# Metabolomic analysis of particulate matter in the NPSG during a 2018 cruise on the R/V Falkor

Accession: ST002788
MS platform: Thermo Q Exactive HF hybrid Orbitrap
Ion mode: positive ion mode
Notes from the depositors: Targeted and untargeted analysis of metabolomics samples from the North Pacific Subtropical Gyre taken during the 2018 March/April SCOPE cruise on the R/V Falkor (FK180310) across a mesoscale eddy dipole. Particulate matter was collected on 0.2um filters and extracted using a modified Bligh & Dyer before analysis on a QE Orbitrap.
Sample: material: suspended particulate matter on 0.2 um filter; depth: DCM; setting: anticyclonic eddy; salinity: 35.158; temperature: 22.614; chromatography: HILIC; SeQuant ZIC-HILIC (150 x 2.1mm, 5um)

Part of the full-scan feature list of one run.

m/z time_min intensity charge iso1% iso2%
179.054 15.13 4.6e4 - - -
279.159 15.13 4.3e4 - - -
191.107 15.13 4.1e4 - - -
149.023 15.14 2.2e5 - - -
246.134 15.14 4.6e4 - - -
196.133 15.14 4.3e4 - - -
318.228 15.14 4.2e4 - - -
178.123 15.14 4.1e4 - - -
418.244 15.14 4.1e4 - - -
410.239 15.14 3.9e4 - - -
346.186 15.14 3.5e4 - - -
336.326 15.14 3.5e4 - - -
420.259 15.16 5.7e4 - - -
97.040 15.16 5.4e4 - - -
140.082 15.16 5.4e4 - - -
272.149 15.16 4.0e4 - - -
383.400 15.16 3.8e4 - - -
131.107 15.16 3.4e4 - - -
271.008 15.17 8.9e4 - - -
173.117 15.19 3.7e4 - - -
153.128 15.20 4.2e4 - - -
185.154 15.22 4.1e4 - - -
83.050 15.22 4.0e4 - - -
95.050 15.23 8.6e4 - - -
225.208 15.23 5.4e4 - - -
299.149 15.23 4.8e4 - - -
126.103 15.23 4.5e4 - - -
261.134 15.23 4.0e4 - - -
152.082 15.23 3.9e4 - - -
390.212 15.23 3.7e4 - - -
277.199 15.23 3.5e4 - - -
207.138 15.23 3.5e4 - - -
306.191 15.25 1.4e5 - - -
109.076 15.25 7.0e4 - - -
120.973 15.25 4.6e4 - - -
87.056 15.25 4.2e4 - - -
366.212 15.25 4.1e4 - - -
83.086 15.25 4.0e4 - - -
287.149 15.25 3.9e4 - - -
264.181 15.25 3.7e4 - - -
232.119 15.25 3.5e4 - - -
119.036 15.25 3.3e4 - - -
357.099 15.26 4.3e4 - - -
199.181 15.26 4.3e4 - - -
147.117 15.26 4.2e4 - - -
378.249 15.26 4.2e4 - - -
360.202 15.26 4.1e4 - - -
220.118 15.26 4.1e4 - - -
122.689 15.26 3.8e4 - - -
139.087 15.26 3.6e4 - - -
330.191 15.26 3.5e4 - - -
356.280 15.28 3.8e4 - - -
123.965 15.28 3.4e4 - - -
396.037 15.28 3.4e4 - - -
352.233 15.29 7.8e4 - - -
130.159 15.29 5.6e4 - - -
374.218 15.29 3.9e4 - - -
196.097 15.29 3.8e4 - - -
404.264 15.29 3.4e4 - - -
325.202 15.29 3.4e4 - - -
297.170 15.29 3.3e4 - - -
172.097 15.32 4.7e4 - - -
131.082 15.32 3.4e4 - - -
294.155 15.32 3.4e4 - - -
310.311 15.34 4.1e4 - - -
108.081 15.34 3.9e4 - - -
318.112 15.37 4.8e4 - - -
253.965 15.37 3.9e4 - - -
191.107 15.37 3.7e4 - - -
207.138 15.37 3.5e4 - - -
292.139 15.38 4.4e4 - - -
241.004 15.38 4.2e4 - - -
142.123 15.38 3.9e4 - - -
231.123 15.38 3.8e4 - - -
229.107 15.40 4.3e4 - - -
126.035 15.40 4.0e4 - - -
239.164 15.41 4.4e4 - - -
207.102 15.41 3.5e4 - - -
172.097 15.48 5.1e4 - - -
352.197 15.48 5.1e4 - - -
390.212 15.48 4.4e4 - - -
266.160 15.48 3.8e4 - - -
149.133 15.48 3.7e4 - - -
91.543 15.49 4.2e4 - - -
383.400 15.49 3.8e4 - - -
165.128 15.51 4.6e4 - - -
113.097 15.51 4.4e4 - - -
241.019 15.52 1.8e5 - - -
314.998 15.52 1.4e5 - - -
167.143 15.52 4.5e4 - - -
232.119 15.52 3.6e4 - - -
269.011 15.54 2.7e5 - - -
124.038 15.54 2.0e5 - - -
270.012 15.54 8.7e4 - - -
408.259 15.54 5.1e4 - - -
105.954 15.54 4.2e4 - - -
136.076 15.54 4.1e4 - - -
160.097 15.54 3.7e4 - - -
196.097 15.54 3.6e4 - - -
241.155 15.55 5.2e4 - - -
280.176 15.55 4.6e4 - - -
348.968 15.55 4.2e4 - - -
143.107 15.55 3.9e4 - - -
328.978 15.55 3.9e4 - - -
153.102 15.55 3.4e4 - - -
141.005 15.57 1.0e5 - - -
224.128 15.57 3.6e4 - - -
310.311 15.58 3.9e4 - - -
337.205 15.58 3.9e4 - - -
366.212 15.58 3.5e4 - - -
294.191 15.60 8.2e4 - - -
313.165 15.60 3.9e4 - - -
202.108 15.60 3.6e4 - - -
165.114 15.63 4.0e4 - - -
313.144 15.63 3.9e4 - - -
143.154 15.63 3.5e4 - - -
184.105 15.64 3.9e4 - - -
256.264 15.64 3.8e4 - - -
160.097 15.64 3.8e4 - - -
143.004 15.64 3.6e4 - - -
170.069 15.66 2.3e5 2 19 -
216.006 15.66 5.7e4 - - -
332.171 15.66 3.7e4 - - -
95.050 15.67 7.7e4 - - -
99.041 15.69 4.3e4 - - -
119.036 15.69 4.1e4 - - -
378.249 15.69 3.9e4 - - -
152.082 15.69 3.4e4 - - -
198.149 15.70 3.4e4 - - -
249.185 15.75 4.6e4 - - -
173.117 15.75 4.3e4 - - -
140.067 15.75 3.9e4 - - -
404.265 15.75 3.5e4 - - -
143.067 15.76 4.5e4 - - -
178.123 15.78 3.9e4 - - -
99.532 15.80 4.4e4 - - -
308.991 15.80 4.2e4 - - -
264.181 15.80 3.5e4 - - -
185.026 15.81 6.1e4 - - -
177.055 15.81 3.9e4 - - -
96.089 15.81 3.5e4 - - -
97.040 15.83 3.9e4 - - -
239.164 15.84 4.6e4 - - -
244.191 15.84 4.0e4 - - -
274.201 15.84 3.5e4 - - -
366.213 15.84 3.4e4 - - -
142.054 15.86 2.0e5 - - -
408.223 15.86 4.5e4 - - -
297.170 15.86 4.1e4 - - -
232.191 15.86 3.7e4 - - -
501.914 15.86 3.7e4 - - -
360.238 15.86 3.6e4 - - -
315.180 15.86 3.6e4 - - -
154.123 15.87 3.4e4 - - -
374.218 15.87 3.3e4 - - -
137.060 15.89 4.4e4 - - -
251.128 15.89 4.3e4 - - -
414.981 15.89 4.3e4 - - -
418.244 15.89 3.7e4 - - -
196.133 15.89 3.4e4 - - -
149.133 15.90 3.6e4 - - -
138.055 15.90 3.4e4 - - -
143.107 15.92 4.1e4 - - -
122.689 15.92 3.6e4 - - -
123.394 15.92 3.5e4 - - -
236.953 15.92 3.4e4 - - -
191.107 15.92 3.3e4 - - -
308.207 15.95 4.9e4 - - -
231.123 15.95 3.8e4 - - -
167.071 15.96 4.9e4 - - -
199.181 15.96 3.4e4 - - -
360.202 15.98 3.5e4 - - -
266.160 15.98 3.5e4 - - -
287.149 15.98 3.4e4 - - -
134.999 15.99 3.8e4 - - -
350.181 16.02 4.7e4 - - -
117.103 16.02 4.1e4 - - -
116.989 16.02 4.0e4 - - -
153.128 16.02 3.9e4 - - -
251.164 16.02 3.6e4 - - -
498.951 16.02 3.6e4 - - -
299.149 16.04 4.6e4 - - -
136.076 16.04 3.4e4 - - -
165.064 16.07 5.8e4 - - -
243.207 16.07 3.4e4 - - -
147.113 16.08 7.8e4 - - -
187.144 16.08 4.6e4 - - -
224.128 16.08 4.3e4 - - -
152.082 16.08 4.2e4 - - -
335.189 16.08 3.9e4 - - -
221.117 16.08 3.5e4 - - -
313.165 16.11 3.5e4 - - -
128.071 16.13 4.7e4 - - -
154.123 16.13 3.7e4 - - -
198.149 16.13 3.6e4 - - -
165.114 16.15 4.6e4 - - -
390.212 16.15 4.1e4 - - -
105.954 16.15 4.1e4 - - -
404.265 16.15 3.6e4 - - -
264.181 16.15 3.4e4 - - -
228.131 16.15 3.3e4 - - -
84.081 16.16 4.3e4 - - -
348.238 16.16 4.1e4 - - -
141.139 16.16 4.1e4 - - -
374.217 16.18 4.2e4 - - -
142.048 16.19 3.6e4 - - -
136.076 16.21 3.5e4 - - -
253.180 16.22 4.1e4 - - -
137.056 16.22 3.6e4 - - -
91.543 16.24 3.6e4 - - -
123.965 16.25 4.0e4 - - -
153.074 16.27 4.4e4 - - -
290.269 16.28 3.5e4 - - -
207.138 16.28 3.4e4 - - -
310.311 16.28 3.3e4 - - -
220.118 16.30 4.2e4 - - -
241.155 16.30 3.6e4 - - -
134.999 16.31 3.3e4 - - -
338.218 16.33 3.8e4 - - -
187.144 16.33 3.6e4 - - -
214.144 16.33 3.6e4 - - -
183.034 16.34 3.9e4 - - -
272.150 16.34 3.6e4 - - -
231.123 16.34 3.4e4 - - -
227.320 16.34 3.4e4 - - -
173.117 16.36 3.8e4 - - -
106.038 16.37 3.8e4 - - -
299.149 16.37 3.8e4 - - -
256.264 16.37 3.5e4 - - -
240.022 16.39 1.7e5 - - -
280.176 16.39 3.6e4 - - -
227.212 16.39 3.5e4 - - -
113.096 16.40 4.0e4 - - -
501.914 16.40 3.9e4 - - -
332.171 16.40 3.5e4 - - -
304.212 16.42 4.0e4 - - -
232.119 16.42 3.6e4 - - -
201.039 16.43 1.5e5 - - -
390.249 16.43 4.3e4 - - -
210.113 16.43 3.5e4 - - -
166.144 16.43 3.4e4 - - -
95.050 16.45 8.1e4 - - -
437.997 16.45 5.5e4 - - -
99.532 16.45 4.1e4 - - -
308.991 16.45 4.1e4 - - -
274.202 16.45 3.7e4 - - -
142.048 16.46 3.7e4 - - -
179.054 16.46 3.3e4 - - -
360.202 16.48 4.5e4 - - -
126.035 16.51 4.9e4 - - -
184.105 16.51 3.4e4 - - -
297.170 16.56 3.5e4 - - -
143.055 16.57 6.8e4 - - -
199.181 16.57 3.4e4 - - -
246.134 16.59 3.8e4 - - -
294.155 16.59 3.8e4 - - -
232.191 16.59 3.8e4 - - -
274.202 16.59 3.7e4 - - -
183.034 16.59 3.5e4 - - -
311.186 16.60 3.5e4 - - -
108.081 16.60 3.4e4 - - -
115.087 16.62 7.2e4 - - -
313.144 16.62 4.8e4 - - -
264.181 16.62 4.3e4 - - -
501.914 16.62 4.3e4 - - -
498.951 16.62 4.3e4 - - -
360.238 16.62 3.8e4 - - -
225.149 16.62 3.7e4 - - -
85.065 16.63 3.9e4 - - -
116.989 16.63 3.5e4 - - -
228.196 16.65 1.0e5 - - -
95.049 16.65 7.0e4 - - -
134.999 16.65 4.2e4 - - -
176.122 16.65 4.2e4 - - -
436.254 16.65 4.2e4 - - -
203.092 16.65 3.6e4 - - -
149.133 16.66 3.4e4 - - -
390.249 16.66 3.4e4 - - -
242.020 16.69 5.7e4 - - -
229.107 16.69 4.2e4 - - -
267.977 16.69 3.5e4 - - -
348.238 16.69 3.4e4 - - -
136.076 16.69 3.4e4 - - -
256.264 16.71 3.6e4 - - -
357.099 16.71 3.5e4 - - -
154.123 16.72 3.5e4 - - -
163.133 16.72 3.4e4 - - -
123.394 16.72 3.4e4 - - -
122.689 16.72 3.4e4 - - -
383.400 16.74 3.5e4 - - -
315.180 16.77 4.3e4 - - -
397.972 16.77 4.3e4 - - -
152.082 16.77 3.6e4 - - -
228.131 16.78 3.9e4 - - -
153.074 16.78 3.7e4 - - -
179.054 16.80 3.6e4 - - -
246.134 16.80 3.6e4 - - -
308.207 16.81 4.0e4 - - -
279.159 16.83 3.9e4 - - -
175.112 16.83 3.4e4 - - -
131.107 16.86 3.7e4 - - -
143.107 16.86 3.6e4 - - -
83.050 16.86 3.4e4 - - -
253.180 16.88 4.0e4 - - -
142.048 16.88 3.7e4 - - -
187.144 16.88 3.5e4 - - -
185.154 16.89 4.1e4 - - -
80.980 16.94 3.4e4 - - -
143.040 16.98 3.4e4 - - -
184.105 17.00 3.8e4 - - -
290.269 17.00 3.7e4 - - -
95.050 17.01 6.9e4 - - -
267.977 17.01 4.0e4 - - -
292.139 17.01 3.9e4 - - -
390.212 17.01 3.5e4 - - -
378.249 17.01 3.5e4 - - -
108.081 17.01 3.5e4 - - -
332.170 17.01 3.4e4 - - -
297.170 17.01 3.4e4 - - -
165.064 17.03 8.5e4 - - -
266.160 17.07 3.5e4 - - -
253.180 17.09 3.3e4 - - -
498.951 17.10 3.6e4 - - -
209.154 17.10 3.5e4 - - -
246.134 17.12 4.3e4 - - -
396.970 17.13 8.2e4 1 42 -
127.112 17.13 4.1e4 - - -
183.033 17.13 3.6e4 - - -
160.097 17.15 3.6e4 - - -
280.176 17.15 3.5e4 - - -
299.149 17.15 3.3e4 - - -
152.047 17.17 4.7e4 - - -
179.054 17.17 3.8e4 - - -
116.989 17.20 3.9e4 - - -
153.074 17.21 3.7e4 - - -
259.118 17.24 3.5e4 - - -
160.013 17.27 1.3e5 - - -
142.002 17.27 1.1e5 - - -
232.984 17.27 5.8e4 - - -
414.981 17.27 5.0e4 - - -
408.223 17.27 4.3e4 - - -
177.055 17.27 4.0e4 - - -
210.113 17.27 3.9e4 - - -
147.117 17.27 3.8e4 - - -
311.185 17.27 3.5e4 - - -
178.123 17.27 3.5e4 - - -
154.123 17.27 3.4e4 - - -
220.118 17.27 3.3e4 - - -
228.123 17.29 4.1e4 - - -
242.139 17.29 3.9e4 - - -
279.159 17.29 3.5e4 - - -
348.238 17.29 3.5e4 - - -
266.160 17.29 3.4e4 - - -
198.149 17.29 3.4e4 - - -
190.957 17.30 9.0e4 - - -
159.016 17.32 1.2e5 - - -
352.981 17.32 5.5e4 - - -
308.991 17.32 5.1e4 - - -
165.114 17.32 4.2e4 - - -
167.143 17.32 3.8e4 - - -
257.933 17.33 5.6e4 - - -
141.139 17.33 3.5e4 - - -
378.249 17.33 3.4e4 - - -
165.064 17.35 6.5e4 - - -
390.249 17.35 3.7e4 - - -
264.181 17.35 3.3e4 - - -
134.999 17.36 5.5e4 - - -
114.956 17.38 1.1e5 - - -
274.201 17.38 3.4e4 - - -
83.018 17.39 6.7e4 - - -
116.989 17.39 5.3e4 - - -
207.073 17.39 5.0e4 - - -
299.149 17.39 4.2e4 - - -
112.087 17.39 3.5e4 - - -
179.054 17.41 3.5e4 - - -
394.244 17.42 3.9e4 - - -
99.041 17.42 3.7e4 - - -
167.071 17.42 3.6e4 - - -
95.050 17.44 7.7e4 - - -
143.070 17.44 5.9e4 - - -
338.217 17.44 3.8e4 - - -
275.149 17.44 3.4e4 - - -
498.951 17.47 3.5e4 - - -
501.914 17.49 4.1e4 - - -
143.067 17.50 3.7e4 - - -
228.131 17.50 3.5e4 - - -
241.004 17.53 4.4e4 - - -
173.117 17.53 4.3e4 - - -
318.112 17.53 4.2e4 - - -
227.018 17.55 1.6e5 - - -
199.006 17.55 1.1e5 - - -
233.981 17.55 6.8e4 - - -
199.181 17.55 3.9e4 - - -
183.034 17.55 3.8e4 - - -
280.176 17.56 3.5e4 - - -
390.212 17.56 3.3e4 - - -
154.123 17.56 3.3e4 - - -
179.054 17.58 3.6e4 - - -
325.201 17.58 3.4e4 - - -
239.164 17.59 3.7e4 - - -
